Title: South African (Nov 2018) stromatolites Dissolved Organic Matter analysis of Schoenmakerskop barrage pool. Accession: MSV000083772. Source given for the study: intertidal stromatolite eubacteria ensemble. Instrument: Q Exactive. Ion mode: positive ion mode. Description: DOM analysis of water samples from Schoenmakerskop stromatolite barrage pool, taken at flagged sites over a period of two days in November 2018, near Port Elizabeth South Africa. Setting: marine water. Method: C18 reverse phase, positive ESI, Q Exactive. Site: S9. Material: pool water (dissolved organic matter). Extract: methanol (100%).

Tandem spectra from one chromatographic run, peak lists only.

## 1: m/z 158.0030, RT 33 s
peak_list:
  78.9972: 105
  97.0076: 386
  106.9919: 504
  125.0024: 999
  148.0182: 38

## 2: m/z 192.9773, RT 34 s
peak_list:
  87.9933: 31
  100.0243: 77
  101.0251: 138
  105.0033: 37
  106.0040: 63
  107.9598: 53
  110.0086: 35
  111.0094: 77
  119.0357: 45
  128.0192: 381
  129.0203: 999
  146.0297: 77
  147.0309: 201
  152.0364: 63
  192.9764: 240

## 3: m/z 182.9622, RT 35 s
peak_list:
  90.9477: 113
  108.9583: 32
  113.9637: 999
  118.9913: 45
  130.9973: 34
  131.9742: 537
  133.9808: 32
  137.0026: 35
  140.0026: 151
  141.9211: 43
  141.9585: 202
  145.9893: 53
  147.9915: 59
  149.0080: 290
  154.9900: 47
  156.9968: 78
  159.9318: 43
  159.9691: 281

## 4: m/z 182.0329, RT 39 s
peak_list:
  99.9798: 84
  117.9904: 999
  136.0010: 974
  141.0063: 140
  159.0170: 142
  164.1068: 41

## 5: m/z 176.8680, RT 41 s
peak_list:
  80.9480: 999
  82.9450: 421
  87.0442: 35
  115.0749: 34
  118.0578: 40
  118.9716: 54
  121.9850: 157
  131.0192: 42
  136.0008: 163
  139.9954: 180
  154.0114: 211
  154.0336: 36

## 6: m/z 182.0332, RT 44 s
peak_list:
  99.9798: 83
  117.9904: 999
  136.0010: 957
  141.0063: 132
  159.0171: 136

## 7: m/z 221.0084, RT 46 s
peak_list:
  82.0139: 89
  100.0243: 412
  118.0349: 147
  120.8782: 46
  179.9810: 921
  197.9916: 999
  202.9970: 104
  221.0075: 60

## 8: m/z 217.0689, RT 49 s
peak_list:
  84.9597: 70
  113.9637: 70
  128.9507: 204
  134.8528: 68
  146.9612: 140
  161.9398: 93
  163.9861: 245
  179.9506: 152
  181.9966: 187
  187.1077: 88
  188.9912: 69
  192.9773: 77
  193.8897: 237
  193.9785: 398
  193.9969: 260
  211.9888: 52
  212.0075: 221
  217.0683: 999

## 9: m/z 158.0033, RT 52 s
peak_list:
  78.9972: 85
  84.9597: 33
  97.0076: 369
  106.9919: 462
  125.0024: 999
  148.0183: 39

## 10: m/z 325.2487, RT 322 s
peak_list:
  109.0648: 441
  109.1012: 530
  172.0968: 596
  173.0959: 490
  187.1115: 472
  189.1237: 999
  215.1069: 443
  219.1015: 485
  233.1166: 525
  247.0948: 435
  261.1124: 581
  261.1485: 551
  279.1225: 485
  289.1434: 653
  307.1174: 603
  307.1541: 716
  308.1525: 488
  325.2526: 828

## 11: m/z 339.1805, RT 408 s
peak_list:
  99.0440: 353
  107.0856: 516
  109.1011: 349
  111.0440: 496
  119.0855: 384
  121.1011: 356
  123.0803: 368
  135.0803: 380
  151.0753: 585
  155.1065: 682
  163.0752: 353
  163.1117: 559
  261.1482: 351
  275.1642: 513
  303.1588: 491
  321.1676: 999
  322.1714: 448
  339.1766: 888

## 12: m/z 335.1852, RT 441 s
peak_list:
  81.0700: 500
  84.0808: 612
  93.0699: 251
  95.0855: 275
  107.0855: 389
  109.0648: 517
  109.1011: 304
  119.0854: 250
  125.0960: 283
  137.0597: 250
  141.0909: 666
  151.0753: 267
  187.1117: 257
  271.1690: 324
  289.1795: 250
  299.1637: 300
  317.1745: 692
  335.1844: 999

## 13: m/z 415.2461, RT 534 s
peak_list:
  81.0700: 639
  83.0856: 702
  95.0492: 577
  95.0855: 584
  101.0962: 581
  107.0854: 657
  109.1012: 577
  119.0855: 554
  121.1012: 534
  124.9998: 618
  135.0804: 542
  143.0103: 645
  163.1118: 537
  199.0731: 775
  225.0892: 827
  235.1321: 886
  397.1984: 569
  415.2495: 999

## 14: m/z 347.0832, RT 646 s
peak_list:
  81.0700: 112
  85.0649: 63
  93.0700: 99
  95.0855: 113
  105.0698: 69
  107.0856: 97
  109.0648: 74
  109.1012: 110
  119.0856: 106
  121.1012: 106
  123.0806: 66
  131.0854: 66
  133.1013: 108
  145.1012: 66
  159.1168: 84
  315.1951: 113
  329.2466: 110
  347.0831: 999

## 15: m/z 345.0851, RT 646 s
peak_list:
  81.0700: 265
  90.0550: 232
  93.0699: 167
  95.0855: 242
  105.0700: 136
  107.0854: 209
  109.0648: 179
  109.1012: 182
  119.0854: 150
  121.1010: 207
  133.1009: 158
  145.1014: 149
  147.1168: 124
  149.0960: 188
  285.1850: 133
  313.1800: 244
  327.2319: 129
  345.0851: 999
